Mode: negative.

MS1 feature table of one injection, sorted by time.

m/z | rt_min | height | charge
159.864 | 10.59 | 1.2e1 | -
129.875 | 10.59 | 1.0e1 | -
201.800 | 10.59 | 8.1e0 | -
100.932 | 10.61 | 2.0e1 | -
164.836 | 10.62 | 2.5e1 | -
114.936 | 10.62 | 1.0e1 | -
324.765 | 10.62 | 9.1e0 | -
146.938 | 10.62 | 9.0e0 | -
161.853 | 10.63 | 1.3e1 | -
173.868 | 10.63 | 8.1e0 | -
485.287 | 10.66 | 1.5e1 | -
316.730 | 10.66 | 1.4e1 | -
100.926 | 10.66 | 1.4e1 | -
122.900 | 10.66 | 9.1e0 | -
138.872 | 10.67 | 9.5e0 | -
127.871 | 10.68 | 3.2e1 | -
134.891 | 10.69 | 2.8e1 | -
103.921 | 10.69 | 1.1e1 | -
176.835 | 10.71 | 1.1e1 | -
177.845 | 10.71 | 1.0e1 | -
160.842 | 10.71 | 6.0e1 | -
151.876 | 10.71 | 1.4e1 | -
174.830 | 10.72 | 2.7e1 | -
117.928 | 10.72 | 2.5e1 | -
153.879 | 10.72 | 1.0e1 | -
197.806 | 10.73 | 7.5e1 | -
318.715 | 10.74 | 8.1e0 | -
118.930 | 10.76 | 1.1e1 | -
179.844 | 10.76 | 1.0e1 | -
143.867 | 10.77 | 1.1e1 | -
183.010 | 10.78 | 1.0e1 | -
100.932 | 10.79 | 2.1e1 | -
405.264 | 10.81 | 1.1e1 | -
485.267 | 10.82 | 1.4e1 | -
174.827 | 10.82 | 2.5e1 | -
145.934 | 10.84 | 8.1e0 | -
115.920 | 10.85 | 4.5e1 | -
141.868 | 10.85 | 1.8e1 | -
201.803 | 10.85 | 1.2e1 | -
114.941 | 10.85 | 9.8e0 | -
138.868 | 10.85 | 9.5e0 | -
170.835 | 10.86 | 5.6e1 | -
117.931 | 10.87 | 1.9e1 | -
161.859 | 10.87 | 1.8e1 | -
136.879 | 10.87 | 1.8e1 | -
125.875 | 10.87 | 4.7e1 | -
485.292 | 10.87 | 8.1e0 | -
180.865 | 10.88 | 1.0e1 | -
160.841 | 10.90 | 6.2e1 | -
143.865 | 10.90 | 9.8e0 | -
157.863 | 10.91 | 8.1e0 | -
102.950 | 10.92 | 2.0e1 | -
197.808 | 10.93 | 7.8e1 | -
136.895 | 10.93 | 9.3e0 | -
188.852 | 10.93 | 8.1e0 | -
318.738 | 10.93 | 8.0e0 | -
178.978 | 10.94 | 8.8e0 | -
174.827 | 10.97 | 2.8e1 | -
162.980 | 10.97 | 8.1e0 | -
176.829 | 10.98 | 1.6e1 | -
180.858 | 10.98 | 1.3e1 | -
201.799 | 10.99 | 1.2e1 | -
143.864 | 10.99 | 1.2e1 | -
314.725 | 10.99 | 9.1e0 | -
129.874 | 10.99 | 9.1e0 | -
162.840 | 11.00 | 5.4e1 | -
199.805 | 11.00 | 4.5e1 | -
117.929 | 11.01 | 1.7e1 | -
174.832 | 11.02 | 2.9e1 | -
125.873 | 11.04 | 3.5e1 | -
318.735 | 11.04 | 8.1e0 | -
168.836 | 11.06 | 4.5e1 | -
164.840 | 11.08 | 1.9e1 | -
100.927 | 11.09 | 1.5e1 | -
151.878 | 11.10 | 8.1e0 | -
160.843 | 11.11 | 6.6e1 | -
174.827 | 11.11 | 2.8e1 | -
206.972 | 11.11 | 1.5e1 | -
183.011 | 11.11 | 1.1e1 | -
195.811 | 11.12 | 6.8e1 | -
141.870 | 11.12 | 1.1e1 | -
145.928 | 11.12 | 1.0e1 | -
168.836 | 11.14 | 4.1e1 | -
316.737 | 11.17 | 1.7e1 | -
183.016 | 11.17 | 1.2e1 | -
143.867 | 11.17 | 1.1e1 | -
179.835 | 11.17 | 9.8e0 | -
197.807 | 11.18 | 7.9e1 | -
176.825 | 11.18 | 9.8e0 | -
163.844 | 11.18 | 9.1e0 | -
134.889 | 11.19 | 3.8e1 | -
135.897 | 11.20 | 8.1e0 | -
138.872 | 11.21 | 1.0e1 | -
141.868 | 11.23 | 1.5e1 | -
159.869 | 11.24 | 1.2e1 | -
265.143 | 11.25 | 5.4e1 | -
199.807 | 11.25 | 4.3e1 | -
164.836 | 11.25 | 1.8e1 | -
118.932 | 11.25 | 1.0e1 | -
115.921 | 11.27 | 5.1e1 | -
